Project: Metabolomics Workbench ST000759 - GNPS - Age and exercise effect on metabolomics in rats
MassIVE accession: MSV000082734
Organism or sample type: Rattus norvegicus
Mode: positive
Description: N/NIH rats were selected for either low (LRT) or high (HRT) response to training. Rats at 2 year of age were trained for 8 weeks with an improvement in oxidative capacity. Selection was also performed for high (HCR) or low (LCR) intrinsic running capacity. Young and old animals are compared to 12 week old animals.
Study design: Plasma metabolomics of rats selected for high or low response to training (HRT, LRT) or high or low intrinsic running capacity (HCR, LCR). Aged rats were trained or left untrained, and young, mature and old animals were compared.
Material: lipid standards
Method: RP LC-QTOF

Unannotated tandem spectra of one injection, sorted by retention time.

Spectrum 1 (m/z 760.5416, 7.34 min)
Weak [<5%]: m/z 161.9586, 184.0705, 184.0865, 223.0714, 281.0502, 355.0665, 445.2063, 579.5605, 625.3860, 625.4188, 628.2628, 671.3068, 671.3182, 700.4923, 715.4650, 717.4466, 717.4760, 758.1329
Medium [5-20%]: m/z 492.3386, 579.5272, 739.0369, 758.4863
Strong [>20%]: m/z 760.5414

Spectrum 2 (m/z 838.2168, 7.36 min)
Weak [<5%]: m/z 223.0619, 268.9926, 281.0498, 282.0542, 283.0481, 341.0173, 343.0150, 356.0700, 358.0694, 359.0666, 374.0983, 375.0976, 429.0842, 430.0844, 431.0865, 432.0878, 433.0823, 445.1194, 446.1154, 448.1204, 449.1144
Medium [5-20%]: m/z 355.0713, 357.0681, 371.1017, 372.1021, 373.0999, 447.1191
Strong [>20%]: m/z 838.2148

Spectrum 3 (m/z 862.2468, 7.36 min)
Weak [<5%]: m/z 281.0514, 355.0659, 429.0828, 445.2004, 492.3419, 503.1140, 532.2316, 548.2992, 579.5320, 715.4669, 725.5057, 758.4631, 758.4862, 758.5143, 762.6030, 763.5919, 764.5013, 780.5112, 784.5872, 785.5824, 800.5627, 802.4373, 802.4753, 802.5347, 802.5876, 840.0751
Medium [5-20%]: m/z 818.5476
Strong [>20%]: m/z 862.2480

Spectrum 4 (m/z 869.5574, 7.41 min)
Weak [<5%]: m/z 579.5333
Medium [5-20%]: m/z 601.5152, 725.5073
Strong [>20%]: m/z 784.5810, 869.5589

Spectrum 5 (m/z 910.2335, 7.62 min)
Weak [<5%]: m/z 223.0623, 266.9992, 268.0021, 281.0518, 282.0556, 283.0482, 297.0905, 341.0196, 356.0717, 372.1041, 429.0902, 430.0788, 503.1123, 521.1298, 762.6028, 799.1052, 847.4549, 850.3782, 850.3915
Medium [5-20%]: m/z 355.0676, 357.0680, 371.0974, 373.1014, 431.0852, 445.1125, 446.1227, 447.1190
Strong [>20%]: m/z 910.2356

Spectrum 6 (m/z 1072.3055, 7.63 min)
Weak [<5%]: m/z 207.0324, 221.0845, 223.0638, 266.9997, 295.1032, 297.0833, 415.0372, 577.1255, 593.1561, 799.1809, 815.2136, 1021.2359
Medium [5-20%]: m/z 281.0517, 341.0184, 503.1076, 519.1390
Strong [>20%]: m/z 355.0703, 371.1017, 429.0892, 445.1206, 1037.2687, 1072.3035

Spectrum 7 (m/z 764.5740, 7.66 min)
Weak [<5%]: m/z 184.0721, 185.0773, 663.4548, 665.4587
Medium [5-20%]: m/z 102.1286, 579.5310
Strong [>20%]: m/z 764.5726

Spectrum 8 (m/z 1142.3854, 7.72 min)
Medium [5-20%]: m/z 221.0857, 355.0600, 355.0817, 371.1015, 429.0789, 429.1024, 589.1697, 658.9966, 811.2347, 819.0745, 885.2296, 959.2683, 969.0590, 1034.3319, 1050.4404, 1082.3250, 1082.4805, 1106.4525, 1124.3719
Strong [>20%]: m/z 88.1135, 1057.4556, 1079.5546, 1082.3528, 1107.2913, 1107.3256, 1124.4973, 1125.2977, 1125.3481

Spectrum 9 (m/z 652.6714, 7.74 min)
Weak [<5%]: m/z 100.1157, 261.1079, 262.1158, 264.2666, 281.2859, 282.2793, 297.2738, 310.3141, 311.2963, 414.2577, 535.5272, 535.5496, 548.8371, 553.5192, 564.3946, 565.4261, 565.5425, 574.7620, 592.7894, 599.6251, 617.5090, 617.6143, 635.3694, 635.4113, 635.4441
Medium [5-20%]: m/z 88.1134, 565.5648
Strong [>20%]: m/z 652.6697

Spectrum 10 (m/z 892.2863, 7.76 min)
Weak [<5%]: m/z 147.0640, 221.0844, 223.0636, 266.9968, 357.0669, 415.0308, 481.8435, 503.1024, 503.1217, 519.1283, 577.1208, 744.4316, 772.0851, 785.6054, 807.4579, 815.1743, 815.1895, 829.4008, 829.4151
Medium [5-20%]: m/z 281.0514, 341.0154, 371.0998, 429.0869, 445.1179, 815.2123, 832.4726
Strong [>20%]: m/z 355.0722, 892.2944

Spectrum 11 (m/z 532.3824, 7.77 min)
Weak [<5%]: m/z 55.0198, 115.0188, 161.0297, 347.2162
Medium [5-20%]: m/z 515.3602
Strong [>20%]: m/z 143.0166, 329.2154, 515.4141, 532.3828

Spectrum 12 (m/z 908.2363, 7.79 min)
Weak [<5%]: m/z 207.0331, 223.0640, 266.9980, 297.0824, 415.0360, 503.1084, 519.1377, 521.1198
Medium [5-20%]: m/z 281.0508, 341.0178, 429.0883, 445.1195
Strong [>20%]: m/z 355.0697, 371.1011, 908.2368

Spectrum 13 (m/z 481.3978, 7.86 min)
Weak [<5%]: m/z 90.1198, 132.1390, 273.0572, 373.9775, 463.2196, 464.1208
Medium [5-20%]: m/z 257.0035, 301.0071, 382.2239, 420.9767
Strong [>20%]: m/z 88.1146, 89.1184, 413.2664, 481.4011

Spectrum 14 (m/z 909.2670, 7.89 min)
Weak [<5%]: m/z 207.0313, 522.1169
Medium [5-20%]: m/z 223.0629, 267.0000, 268.0014, 282.0527, 297.0824, 298.0844, 503.1084, 504.1062, 520.1392
Strong [>20%]: m/z 281.0516, 341.0180, 342.0196, 355.0703, 356.0689, 371.1017, 372.1024, 429.0897, 430.0898, 445.1197, 446.1204

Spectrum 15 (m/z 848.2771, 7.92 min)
Weak [<5%]: m/z 147.0701, 221.0790, 223.0668, 266.9967, 297.0830, 415.0360, 445.1343, 471.0683, 503.1003, 519.1325, 667.1811, 723.3492, 741.2062, 743.4596, 788.3932, 788.4048, 829.1814
Medium [5-20%]: m/z 281.0540, 341.0219, 429.0874, 445.1147
Strong [>20%]: m/z 355.0689, 371.1007, 848.2687

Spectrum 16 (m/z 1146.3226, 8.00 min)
Weak [<5%]: m/z 207.0323, 221.0841, 223.0632, 266.9989, 295.1027, 297.0826, 369.1229, 415.0357, 519.1374, 577.1248, 651.1430, 741.1938, 873.2008, 889.2298, 1095.2555, 1142.6591
Medium [5-20%]: m/z 281.0514, 341.0181, 429.0884, 445.1196, 503.1068
Strong [>20%]: m/z 355.0698, 371.1014, 1111.2858, 1146.3202

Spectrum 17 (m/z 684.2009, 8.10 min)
Weak [<5%]: m/z 147.0654, 207.0322, 266.9993, 281.0510, 295.1032, 400.9858, 475.0044, 489.0548
Medium [5-20%]: m/z 221.0838, 341.0181, 355.0703
Strong [>20%]: m/z 429.0889, 684.2019

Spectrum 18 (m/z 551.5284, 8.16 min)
Weak [<5%]: m/z 163.1116, 164.1147, 476.4148
Medium [5-20%]: m/z 107.0499, 108.0521, 109.0554, 151.0647, 167.0698, 168.0740, 169.0758, 420.3521
Strong [>20%]: m/z 149.0591, 150.0630, 421.3587, 422.3610, 477.4207, 478.4232, 534.4879

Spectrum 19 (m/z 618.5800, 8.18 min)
Medium [5-20%]: m/z 88.0769
Strong [>20%]: m/z 88.1129, 618.5721

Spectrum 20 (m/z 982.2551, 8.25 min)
Weak [<5%]: m/z 223.0630, 266.9984, 297.0808, 415.0343, 503.1061, 519.1365, 593.1601, 595.1377
Medium [5-20%]: m/z 281.0503, 341.0166, 355.0700, 371.1010, 429.0876, 445.1188
Strong [>20%]: m/z 982.2552

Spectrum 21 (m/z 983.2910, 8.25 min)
Weak [<5%]: m/z 267.9980, 298.0831, 415.0360
Medium [5-20%]: m/z 223.0621, 266.9993, 282.0518, 297.0814, 342.0186, 503.1049, 504.1085, 519.1365, 520.1387
Strong [>20%]: m/z 281.0501, 341.0181, 355.0706, 356.0701, 371.1010, 372.1017, 429.0879, 430.0888, 445.1187, 446.1202

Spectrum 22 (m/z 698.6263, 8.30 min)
Weak [<5%]: m/z 88.0736, 337.0753, 369.3412, 411.3193, 453.3569, 495.4425, 513.2444, 551.4960, 551.5117, 581.5293, 583.5245, 591.3531, 591.3801, 638.2946, 663.3797, 681.4649, 681.4885
Medium [5-20%]: m/z 309.0481, 425.3224, 581.5463, 681.4271
Strong [>20%]: m/z 88.1128, 583.5494, 698.6176

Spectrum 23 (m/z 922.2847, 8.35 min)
Weak [<5%]: m/z 267.0027, 281.0513, 503.1052, 519.1423, 743.4379
Medium [5-20%]: m/z 341.0216, 355.0701, 371.1001, 429.0876, 445.1176
Strong [>20%]: m/z 922.2875

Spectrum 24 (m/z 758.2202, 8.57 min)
Weak [<5%]: m/z 147.0652, 207.0319, 266.9976, 295.1026, 326.9654, 741.1939
Medium [5-20%]: m/z 221.0837, 341.0177, 355.0694, 415.0361, 429.0882
Strong [>20%]: m/z 281.0509, 503.1064, 758.2185

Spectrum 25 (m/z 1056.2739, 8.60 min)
Weak [<5%]: m/z 223.0630, 266.9986, 281.0516, 297.0824, 415.0342, 503.1066, 519.1371
Medium [5-20%]: m/z 341.0177, 355.0700, 371.1010, 429.0878, 445.1191
Strong [>20%]: m/z 1056.2729

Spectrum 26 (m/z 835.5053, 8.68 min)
Weak [<5%]: m/z 83.0892, 775.4550
Medium [5-20%]: m/z 445.2004, 775.4124, 775.5004
Strong [>20%]: m/z 100.1123, 715.4631, 835.5021

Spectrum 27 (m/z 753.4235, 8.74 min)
Weak [<5%]: m/z 88.1127, 88.1200, 89.1208, 98.0968, 219.1239, 301.1430, 379.4008, 693.2166, 734.9221
Medium [5-20%]: m/z 413.2611, 580.5190, 672.2474
Strong [>20%]: m/z 753.4282

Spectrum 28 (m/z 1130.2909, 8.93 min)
Weak [<5%]: m/z 266.9983, 281.0507, 297.0815, 341.0166, 415.0352, 503.1067, 519.1370
Medium [5-20%]: m/z 355.0688, 371.1007, 429.0882, 445.1185
Strong [>20%]: m/z 1130.2913

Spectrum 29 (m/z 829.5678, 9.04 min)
Medium [5-20%]: m/z 88.1165, 439.3106, 478.3790
Strong [>20%]: m/z 413.2665, 621.7978, 667.6021, 673.5018, 732.5739, 732.6057, 734.4649, 744.6787, 769.4075, 769.5817, 827.0191

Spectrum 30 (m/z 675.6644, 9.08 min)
Medium [5-20%]: m/z 675.6638
Strong [>20%]: m/z 360.3509, 640.6262

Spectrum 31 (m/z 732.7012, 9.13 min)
Weak [<5%]: m/z 89.0610, 133.0855, 177.1107, 207.0342, 223.0649, 225.0624, 281.0504, 282.0498, 283.0494, 341.0233, 342.0203, 355.0638, 356.0685, 357.0687, 371.1011, 373.0992, 431.0776, 547.3114, 547.3342, 696.5810, 715.5151
Medium [5-20%]: m/z 88.1132
Strong [>20%]: m/z 732.6949

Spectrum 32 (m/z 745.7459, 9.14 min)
Weak [<5%]: m/z 413.2670, 475.3280, 685.6381
Medium [5-20%]: m/z 88.0770, 646.5779, 685.4818
Strong [>20%]: m/z 88.1135

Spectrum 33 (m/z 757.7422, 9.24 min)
Weak [<5%]: m/z 83.0868, 338.2461, 696.5806
Medium [5-20%]: m/z 337.2408, 697.5857
Strong [>20%]: m/z 100.1135, 757.7410

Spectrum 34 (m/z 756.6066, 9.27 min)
Weak [<5%]: m/z 100.1131, 397.2877, 416.3048
Medium [5-20%]: m/z 337.2404
Strong [>20%]: m/z 696.5844, 756.6031

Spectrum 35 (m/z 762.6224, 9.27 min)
Medium [5-20%]: m/z 184.0723, 702.5993
Strong [>20%]: m/z 680.6196

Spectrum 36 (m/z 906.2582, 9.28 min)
Weak [<5%]: m/z 147.0654, 207.0313, 221.0843, 266.9989, 281.0494, 295.1026, 400.9837, 415.0400, 489.0513, 503.1081, 889.2253
Medium [5-20%]: m/z 341.0176, 355.0696, 429.0883
Strong [>20%]: m/z 906.2551

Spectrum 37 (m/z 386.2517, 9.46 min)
Medium [5-20%]: m/z 74.0991, 100.1144, 107.9642, 180.9794, 184.9772, 243.0608, 265.9540, 281.9141, 281.9860, 282.0441, 289.2786, 299.1490, 300.9447, 301.0512, 307.9931, 325.9149, 325.9757, 325.9900, 326.0117
Strong [>20%]: m/z 88.1141, 102.1313, 290.9229, 303.1352, 326.0603, 327.0805, 369.1299, 369.2317, 386.2486

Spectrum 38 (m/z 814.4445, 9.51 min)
Weak [<5%]: m/z 424.4292, 467.3654, 709.1602, 709.9948, 717.5609, 745.5070, 745.5494, 748.2708, 754.1585, 754.1942, 763.5182, 779.5225, 779.5551
Medium [5-20%]: m/z 747.4839
Strong [>20%]: m/z 814.4440

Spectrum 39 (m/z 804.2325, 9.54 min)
Weak [<5%]: m/z 207.0310, 415.0395, 503.1133, 519.1287, 612.8997, 744.4410, 744.4622, 744.4899
Medium [5-20%]: m/z 223.0655, 266.9997, 297.0811, 341.0163, 429.0841, 445.1199, 499.6711, 500.6939, 501.6963, 611.8733
Strong [>20%]: m/z 281.0509, 355.0703, 371.1010, 413.2662, 414.2685, 804.2354

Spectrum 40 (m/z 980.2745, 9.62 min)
Weak [<5%]: m/z 147.0657, 207.0322, 266.9992, 295.1033, 326.9651, 369.1219, 400.9840, 415.0358, 489.0537, 725.1626, 963.2480, 977.1417
Medium [5-20%]: m/z 221.0844, 281.0511, 341.0180, 355.0699, 503.1066
Strong [>20%]: m/z 429.0881, 980.2731

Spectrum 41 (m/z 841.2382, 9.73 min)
Weak [<5%]: m/z 221.0834, 415.0338, 519.1375, 764.5033, 776.5423
Medium [5-20%]: m/z 207.0322, 223.0631, 266.9998, 297.0795, 503.1091
Strong [>20%]: m/z 281.0515, 341.0176, 355.0700, 371.1007, 429.0898, 445.1196, 841.2457

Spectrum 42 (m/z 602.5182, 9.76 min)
Weak [<5%]: m/z 133.0897, 373.2263, 384.3187, 416.2446, 482.2239, 537.2437, 542.1835
Medium [5-20%]: m/z 417.2596, 525.2183, 585.4291
Strong [>20%]: m/z 88.1131, 212.1178

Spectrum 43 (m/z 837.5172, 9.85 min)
Weak [<5%]: m/z 88.1092, 88.1148, 100.1146, 356.0758, 463.4791, 533.7450, 695.4821, 700.2584, 716.4371, 717.4140, 717.4524, 721.4565, 743.4406, 743.4692, 777.4744, 777.5039, 801.4631, 802.6674, 807.4189, 820.6544, 820.6897
Medium [5-20%]: m/z 801.4154
Strong [>20%]: m/z 837.5177

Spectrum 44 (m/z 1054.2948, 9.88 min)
Weak [<5%]: m/z 147.0658, 207.0322, 266.9987, 295.1033, 326.9637, 341.0175, 369.1215, 400.9816, 415.0357, 489.0529, 577.1232, 799.1794, 1021.2352, 1050.9196
Medium [5-20%]: m/z 221.0843, 281.0509, 429.0877, 503.1060, 1037.2661
Strong [>20%]: m/z 355.0694, 1054.2892

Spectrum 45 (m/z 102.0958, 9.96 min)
Weak [<5%]: m/z 72.0835
Medium [5-20%]: m/z 58.0681, 74.0987
Strong [>20%]: m/z 60.0476, 60.0842

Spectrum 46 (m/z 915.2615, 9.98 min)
Weak [<5%]: m/z 207.0326, 415.0349, 519.1413
Medium [5-20%]: m/z 223.0643, 266.9996, 281.0508, 297.0834, 341.0166, 503.1046
Strong [>20%]: m/z 355.0690, 371.1009, 429.0871, 445.1197, 915.2615

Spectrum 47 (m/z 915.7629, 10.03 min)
Weak [<5%]: m/z 88.1135, 207.0344, 223.0616, 266.9985, 297.0874, 341.0160, 342.0203, 355.0510, 356.0713, 372.1093, 429.0872, 429.1130, 430.1181, 445.1133, 445.1290, 446.1239, 482.3881, 519.1393, 593.1439, 739.6548, 793.5992, 811.8517, 855.9994, 898.6295
Medium [5-20%]: m/z 281.0495, 355.0714, 371.1015
Strong [>20%]: m/z 915.7661

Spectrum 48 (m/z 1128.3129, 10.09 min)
Weak [<5%]: m/z 147.0651, 207.0319, 266.9983, 295.1028, 341.0175, 369.1211, 400.9828, 415.0361, 489.0534, 577.1246, 651.1428, 1095.2554, 1124.7067
Medium [5-20%]: m/z 221.0840, 281.0508, 355.0693, 429.0876, 503.1060, 1111.2858
Strong [>20%]: m/z 1128.3087

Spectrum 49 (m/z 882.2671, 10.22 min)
Weak [<5%]: m/z 576.7715, 576.7943, 577.9908, 608.8585, 611.8707, 612.8873, 613.9241, 745.4867, 822.4075, 835.0233
Medium [5-20%]: m/z 577.8071, 578.8123, 579.8213, 580.8228, 581.8376, 609.8687, 610.8722, 611.8893
Strong [>20%]: m/z 882.2650

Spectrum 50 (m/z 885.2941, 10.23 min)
Weak [<5%]: m/z 579.8179, 582.8361, 614.9031, 825.5109
Medium [5-20%]: m/z 581.8322, 612.8857, 613.8911
Strong [>20%]: m/z 580.8251, 885.2874

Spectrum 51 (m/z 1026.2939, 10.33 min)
Weak [<5%]: m/z 147.0669, 207.0317, 221.0837, 223.0623, 297.0820, 415.0377, 519.1379, 577.1254, 920.2761, 923.2972, 925.3300, 941.2851
Medium [5-20%]: m/z 267.0000, 281.0505, 341.0178, 429.0869, 445.1180, 503.1085
Strong [>20%]: m/z 355.0683, 371.1016, 1026.2920
